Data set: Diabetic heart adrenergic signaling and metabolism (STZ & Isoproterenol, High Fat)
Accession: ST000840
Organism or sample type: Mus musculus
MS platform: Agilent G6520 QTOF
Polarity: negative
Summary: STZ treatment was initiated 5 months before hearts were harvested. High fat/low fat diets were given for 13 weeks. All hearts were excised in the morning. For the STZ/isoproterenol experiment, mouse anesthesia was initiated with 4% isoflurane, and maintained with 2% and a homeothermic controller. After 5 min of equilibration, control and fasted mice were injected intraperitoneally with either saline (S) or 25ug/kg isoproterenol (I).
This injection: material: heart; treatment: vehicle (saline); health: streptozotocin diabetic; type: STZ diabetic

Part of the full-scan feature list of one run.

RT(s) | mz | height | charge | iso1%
1679 | 835.511 | 4.9e4 | 1 | 30
1682 | 834.508 | 9.7e4 | - | -
1683 | 861.528 | 4.5e4 | 1 | 52
1701 | 639.191 | 5.0e3 | 1 | 31
1702 | 635.193 | 4.7e4 | 1 | 47
1702 | 599.217 | 2.0e4 | 1 | 51
1712 | 766.520 | 1.4e4 | - | -
1714 | 775.526 | 6.6e3 | - | -
1720 | 767.524 | 7.1e3 | - | -
1723 | 695.158 | 5.6e3 | 1 | 58
1731 | 774.521 | 1.1e4 | - | -
1757 | 887.543 | 2.1e4 | - | -
1761 | 888.547 | 1.1e4 | 1 | 34
1770 | 810.508 | 2.2e4 | - | -
1774 | 762.489 | 5.1e4 | - | -
1775 | 811.511 | 1.2e4 | - | -
1780 | 829.264 | 6.1e3 | - | -
1783 | 763.492 | 2.5e4 | - | -
1786 | 793.288 | 6.7e3 | 1 | 69
1797 | 788.504 | 3.9e4 | - | -
1800 | 789.508 | 2.0e4 | 1 | 31
1810 | 895.568 | 1.6e4 | - | -
1813 | 742.520 | 5.3e3 | 1 | 51
1815 | 787.511 | 6.9e3 | - | -
1816 | 893.588 | 8.4e3 | - | -
1817 | 869.546 | 9.2e3 | - | -
1819 | 896.570 | 5.6e3 | - | -
1821 | 786.508 | 1.4e4 | - | -
1823 | 894.566 | 3.1e4 | - | -
1824 | 864.552 | 7.1e3 | 1 | 53
1832 | 868.543 | 1.7e4 | - | -
1833 | 892.584 | 1.5e4 | - | -
1885 | 738.488 | 5.0e3 | 1 | 50
1892 | 794.535 | 8.7e3 | - | -
1902 | 747.497 | 3.9e4 | - | -
1905 | 746.495 | 8.2e4 | - | -
1907 | 764.504 | 9.9e3 | - | -
1909 | 405.145 | 6.7e3 | - | -
1911 | 748.504 | 1.2e4 | - | -
1933 | 772.510 | 6.0e4 | 1 | 50
